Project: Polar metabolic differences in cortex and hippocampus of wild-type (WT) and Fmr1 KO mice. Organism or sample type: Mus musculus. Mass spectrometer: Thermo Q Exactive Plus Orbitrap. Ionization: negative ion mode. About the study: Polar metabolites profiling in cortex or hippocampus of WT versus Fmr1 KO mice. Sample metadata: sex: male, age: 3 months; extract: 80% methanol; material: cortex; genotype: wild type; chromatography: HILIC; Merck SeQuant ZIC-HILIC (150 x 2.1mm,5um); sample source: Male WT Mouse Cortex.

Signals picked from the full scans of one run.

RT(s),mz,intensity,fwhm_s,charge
402,225.099,3.7e4,21,-
404,142.998,2.9e5,7,-
405,173.957,6.0e4,43,-
406,456.101,7.3e4,16,1
407,121.028,3.3e5,39,-
407,147.029,2.7e5,6,-
407,254.015,1.7e5,45,-
407,107.035,1.6e5,7,-
407,132.056,1.1e5,10,-
407,145.050,7.9e4,9,-
407,83.024,7.4e4,9,-
407,258.921,5.7e4,82,-
407,151.020,5.0e4,9,-
407,344.059,4.6e4,17,-
408,347.026,7.8e4,42,-
408,117.055,3.8e4,42,-
410,165.076,3.4e5,17,1
410,304.067,2.0e5,16,-
410,587.159,5.3e4,13,1
410,137.000,4.9e4,20,-
410,565.177,1.1e5,14,-
411,196.074,1.1e5,22,-
413,99.007,2.1e5,29,-
413,150.041,9.5e4,20,-
413,283.081,5.2e4,20,-
414,154.946,3.0e5,61,-
414,115.075,2.9e5,27,-
414,88.039,2.5e5,27,-
414,117.018,2.1e5,92,-
414,96.976,1.1e5,128,-
414,189.076,1.0e5,22,-
414,294.993,1.0e5,32,-
414,219.098,8.8e4,32,-
414,429.152,5.6e4,42,-
414,204.087,4.1e4,16,-
414,507.123,3.9e4,14,1
414,174.954,3.8e4,45,-
414,413.179,3.8e4,23,-
414,746.251,3.7e4,6,-
415,85.028,2.7e5,69,-
415,71.012,1.4e5,69,-
415,242.041,8.3e4,20,-
415,140.985,4.4e4,43,-
416,485.141,1.2e5,12,1
416,372.971,6.7e4,35,-
416,285.073,3.8e4,11,-
417,105.018,2.0e5,9,-
417,179.055,1.9e5,20,-
417,259.130,1.2e5,23,-
417,187.108,1.0e5,17,-
417,168.077,7.1e4,16,-
417,300.040,6.8e4,29,1
417,272.089,5.0e4,32,-
417,336.899,4.7e4,40,-
418,216.087,2.7e5,19,-
418,279.233,1.4e5,3,1
418,145.061,8.3e4,30,-
418,218.022,8.2e4,19,-
418,433.194,5.3e4,26,-
418,208.985,5.1e4,45,-
418,406.903,3.9e4,23,-
418,182.070,3.8e4,17,-
418,155.946,3.6e4,48,-
420,372.094,9.3e4,16,1
420,278.088,8.2e4,15,-
420,403.556,8.1e4,29,-
420,808.120,5.7e4,30,-
420,446.098,4.1e4,17,1
420,443.190,3.6e4,16,1
420,391.155,1.5e5,15,1
420,405.105,1.3e5,14,1
420,232.924,1.3e5,16,-
420,421.079,6.0e4,14,-
420,372.225,5.5e4,16,-
421,106.040,4.0e5,4,-
421,149.045,2.2e5,17,-
421,399.097,1.9e5,12,1
421,225.055,1.7e5,24,-
421,138.022,1.2e5,14,-
421,107.035,1.1e5,7,-
421,83.024,6.9e4,6,-
421,107.049,6.6e4,49,-
421,217.119,4.4e4,13,-
421,228.099,4.4e4,19,-
421,92.024,4.3e4,6,-
421,82.040,3.7e4,42,-
421,94.029,3.6e4,26,-
421,302.055,8.4e4,17,1
423,105.018,3.2e5,11,-
423,111.008,2.6e5,59,-
423,354.083,2.1e5,16,-
423,163.039,1.5e5,16,-
423,196.028,1.5e5,29,-
423,122.975,1.2e5,63,-
423,132.056,7.1e4,10,-
423,216.099,6.9e4,17,-
423,140.071,6.5e4,130,-
423,265.074,5.2e4,11,-
423,332.135,3.6e4,13,-
424,99.007,2.7e5,17,-
424,106.040,2.6e5,6,-
424,544.229,9.1e4,11,-
424,351.074,9.0e4,17,1
424,119.049,7.6e4,17,-
424,141.066,7.3e4,17,-
424,144.001,5.6e4,24,-
424,180.058,4.7e4,16,-
424,93.016,4.5e4,137,-
424,277.086,4.4e4,14,-
424,100.984,3.9e4,91,-
424,401.157,1.2e5,16,1
425,143.107,2.8e5,33,-
425,333.012,1.1e5,14,1
425,166.017,8.6e4,24,-
425,77.968,7.9e4,101,-
425,311.116,7.3e4,11,-
425,392.168,6.2e4,22,-
425,255.035,4.8e4,15,-
425,226.039,4.8e4,14,-
425,124.039,4.3e4,74,-
425,422.178,4.0e4,22,-
426,326.063,3.8e4,18,-
427,348.087,3.1e5,20,1
427,175.072,2.1e5,20,-
427,159.077,1.9e5,16,-
427,304.080,6.9e4,14,-
427,236.005,5.5e4,39,-
428,245.114,2.0e5,33,-
428,111.019,1.8e5,7,-
428,378.105,1.3e5,20,-
428,363.154,5.7e4,16,1
428,246.109,4.0e4,22,-
429,283.069,1.0e5,16,-
430,115.075,2.9e5,32,-
430,189.040,1.8e5,16,-
430,124.006,4.6e4,30,-
431,182.996,2.4e5,33,-
431,73.028,1.7e5,19,-
431,205.082,1.2e5,23,-
431,146.081,9.5e4,23,-
431,244.130,7.5e4,17,1
433,222.098,3.3e5,16,1
433,88.003,1.1e5,29,-
433,160.097,7.8e4,19,-
433,262.130,7.0e4,12,-
433,135.022,5.5e4,16,-
433,241.094,5.3e4,19,-
433,174.096,5.1e4,17,-
433,294.088,4.3e4,13,-
433,295.084,1.4e5,14,-
434,240.051,1.0e5,19,-
434,132.056,9.2e4,7,-
434,225.038,8.0e4,13,-
434,132.065,4.0e4,20,-
436,109.039,1.4e5,9,-
436,144.102,8.4e4,19,-
436,83.024,8.1e4,9,-
436,145.050,6.1e4,13,-
436,171.077,4.7e4,19,-
436,733.186,4.4e4,16,-
436,123.055,4.3e4,13,-
437,75.007,3.2e5,10,-
437,143.107,2.7e5,26,-
437,132.029,7.4e4,19,-
437,141.016,6.4e4,19,-
437,167.012,5.1e4,19,-
437,309.046,4.6e4,9,-
437,130.050,3.9e4,30,-
438,95.979,1.7e5,131,-
438,164.038,8.6e4,17,-
438,356.120,6.7e4,11,-
438,144.029,4.7e4,26,-
438,164.115,4.3e4,52,-
440,305.081,1.3e5,22,1
440,353.090,4.9e4,13,-
440,193.071,4.1e4,14,-
441,75.007,3.4e5,6,-
441,755.169,4.5e4,16,-
443,145.086,4.7e4,115,-
443,572.034,3.6e4,23,-
444,279.053,2.4e5,12,-
444,238.007,8.7e4,14,-
444,198.954,5.7e4,114,-
444,595.067,4.8e4,13,-
444,278.057,6.3e4,11,-
446,239.003,2.8e5,17,-
446,323.079,2.0e5,13,1
446,334.992,1.0e5,16,-
446,335.043,5.5e4,19,-
446,322.083,5.2e4,13,-
446,594.063,2.8e5,16,-
446,437.026,1.8e5,20,1
446,316.981,1.7e5,14,1
446,243.062,7.0e4,18,-
446,315.985,4.7e4,12,-
447,121.028,3.2e5,16,-
447,285.537,1.8e5,20,-
447,90.970,1.1e5,98,-
447,616.045,5.4e4,14,1
447,394.958,4.2e4,10,1
448,114.055,1.5e5,64,-
449,245.053,4.1e4,13,-
450,152.995,2.5e5,16,-
450,435.055,1.5e5,13,-
450,491.094,7.5e4,10,-
450,330.061,4.9e4,13,-
450,426.994,4.6e4,12,-
451,107.035,1.2e5,10,-
451,132.056,8.2e4,7,-
451,138.019,4.9e4,143,-
451,445.052,4.6e4,13,-
451,113.023,4.4e4,52,-
451,166.065,3.6e4,43,-
452,413.072,1.1e5,11,1
452,496.986,4.1e4,13,-
452,401.013,3.6e4,15,-
453,267.025,9.8e4,13,-
453,74.992,5.9e4,48,-
453,467.034,4.0e4,11,-
454,117.018,2.8e5,60,-
454,87.007,2.8e5,14,-
454,128.034,2.3e5,17,-
454,99.007,2.2e5,26,-
454,305.045,1.3e5,23,-
454,320.092,1.3e5,19,-
454,154.017,8.7e4,16,-
454,149.044,8.7e4,19,-
454,437.070,5.8e4,15,-
454,188.956,4.3e4,16,-
454,403.029,4.1e4,12,-
454,163.024,3.8e4,13,-
454,81.044,3.7e4,49,-
455,399.010,7.9e4,12,-
456,307.067,2.8e5,13,-
456,389.013,9.5e4,16,1
456,349.091,8.4e4,15,-
456,239.115,3.8e5,16,-
456,372.971,5.8e4,22,1
457,147.029,3.8e5,36,1
457,276.979,2.3e5,16,-
457,373.018,1.1e5,16,1
457,354.956,8.9e4,12,1
457,258.968,8.7e4,13,-
457,133.013,8.5e4,20,-
457,358.126,3.8e4,21,-
457,907.466,3.7e4,27,-
459,189.003,3.7e5,29,-
459,253.093,2.5e5,15,1
459,391.029,1.6e5,14,-
459,376.136,1.5e5,17,1
459,124.990,5.2e4,4,-
459,240.118,4.7e4,13,-
459,299.038,4.7e4,16,-
459,174.946,4.6e4,17,-
459,308.072,4.2e4,16,-
459,788.091,4.1e4,16,-
459,173.117,3.9e4,133,-
459,232.094,3.6e4,19,-
459,363.023,6.3e4,12,-
459,324.098,6.0e4,13,-
459,536.139,5.1e4,13,1
460,87.007,3.7e5,6,-
460,123.044,2.4e5,95,-
460,252.066,2.4e5,21,1
460,554.150,1.8e5,13,1
460,161.008,1.1e5,33,-
460,321.049,1.0e5,16,-
460,217.083,4.5e4,16,-
460,103.002,4.1e4,17,-
460,325.095,2.2e5,12,1
460,520.108,4.8e4,12,-
462,211.039,1.0e5,20,-
462,327.087,9.2e4,16,-
462,203.053,6.5e4,12,-
462,135.044,4.0e4,98,-
462,490.097,7.9e4,12,1
463,179.055,4.2e5,17,-
463,106.040,3.8e5,7,-
463,686.100,2.2e5,13,1
463,107.035,1.7e5,6,-
463,371.137,1.0e5,14,1
463,330.081,5.1e4,10,-
463,120.056,4.9e4,13,-
463,163.061,4.7e4,26,-
463,285.046,6.2e4,16,-
463,369.121,5.0e4,13,-
464,508.108,2.3e5,12,1
464,230.067,1.8e5,20,-
464,132.056,1.1e5,14,-
464,145.050,6.0e4,17,-
464,157.051,5.6e4,7,-
464,91.029,5.2e4,11,-
464,259.094,4.9e4,22,-
464,263.041,4.0e4,16,-
464,364.119,4.0e4,14,-
464,213.143,3.6e4,19,-
465,480.100,4.3e4,16,1
465,402.071,4.3e4,9,-
465,344.110,3.8e4,16,-
466,379.101,1.8e5,18,1
466,80.964,1.6e5,22,-
466,192.988,7.8e4,13,-
466,599.195,7.4e4,13,1
466,380.092,4.4e4,20,1
466,482.115,4.2e4,16,-
466,257.819,4.2e4,9,-
466,355.105,1.2e5,10,1
466,399.095,4.8e4,16,-
467,189.087,3.7e5,16,-
467,420.082,2.1e5,10,1
467,110.975,1.3e5,17,-
467,381.085,1.3e5,17,-
467,264.055,5.9e4,13,-
467,171.077,5.8e4,13,-
467,490.050,4.5e4,17,-
468,497.168,1.3e5,11,-
468,518.137,5.5e4,14,-
468,255.822,3.9e4,9,-
469,73.792,2.8e5,19,-
469,498.111,1.8e5,16,-
469,326.065,1.0e5,11,1
469,73.791,7.7e4,17,-
469,486.221,6.9e4,18,-
469,366.057,6.5e4,13,-
469,396.095,5.9e4,13,-
469,73.904,5.3e4,20,-
469,226.984,3.6e4,6,-
469,429.142,1.3e5,13,-
469,626.194,6.1e4,9,1
470,130.061,3.2e5,4,-
470,500.126,2.3e5,15,1
470,921.221,6.5e4,20,-
470,482.133,3.9e4,8,-
470,308.084,1.1e5,7,-
470,664.060,5.2e4,19,-
472,254.698,2.9e5,26,-
472,78.917,2.9e5,7,-
472,565.202,2.0e5,11,1
472,132.867,1.4e5,27,-
472,245.078,1.3e5,13,-
472,98.060,9.5e4,16,-
472,89.026,5.9e4,19,-
472,529.063,5.7e4,17,-
472,372.012,5.5e4,9,-
472,370.014,4.9e4,10,-
472,92.927,4.7e4,9,-
472,186.015,4.3e4,9,-
472,100.039,3.8e4,7,-
472,618.208,2.7e5,11,1
472,625.191,2.3e5,11,-
472,412.072,9.3e4,11,1
472,624.194,6.9e4,9,-
473,170.045,3.5e5,14,1
473,556.169,2.5e5,13,1
473,96.968,2.4e5,4,-
473,119.034,1.4e5,19,-
473,201.801,1.2e5,19,-
473,115.039,6.6e4,172,-
473,555.173,6.2e4,10,-
473,248.071,6.0e4,15,-
473,254.933,4.1e4,13,-
473,388.025,2.7e5,10,-
473,253.131,1.9e5,14,1
473,288.120,1.3e5,16,-
473,220.082,9.3e4,14,-
473,439.090,7.9e4,13,-
473,494.119,5.2e4,13,-
473,428.146,3.9e4,14,-
473,548.184,3.8e4,11,-
474,85.028,3.2e5,48,-
474,80.915,2.9e5,21,-
474,71.012,2.6e5,57,-
474,390.023,2.6e5,10,-
474,281.081,1.9e5,14,-
474,83.012,1.5e5,60,-
474,315.023,7.9e4,19,-
474,155.107,4.8e4,7,-
474,146.045,4.5e4,13,-
475,277.051,1.9e5,24,-
475,332.558,6.7e4,16,-
475,261.055,6.1e4,14,-
476,116.071,4.0e5,72,-
476,160.841,3.9e5,17,-
476,134.046,3.3e5,11,-
476,78.918,2.7e5,13,-
476,321.002,1.3e5,13,-
476,164.835,1.3e5,17,-
476,134.894,1.2e5,19,-
476,768.112,7.1e4,23,-
476,136.862,5.3e4,14,-
476,72.797,5.2e4,7,-
476,190.050,5.0e4,14,-
476,126.055,4.5e4,11,-
477,293.076,1.3e5,16,-
477,89.020,7.1e4,11,-
477,255.032,6.2e4,23,3
477,467.056,5.8e4,28,-
477,276.057,5.2e4,20,-
477,119.053,4.6e4,13,-
477,273.947,3.7e4,11,-
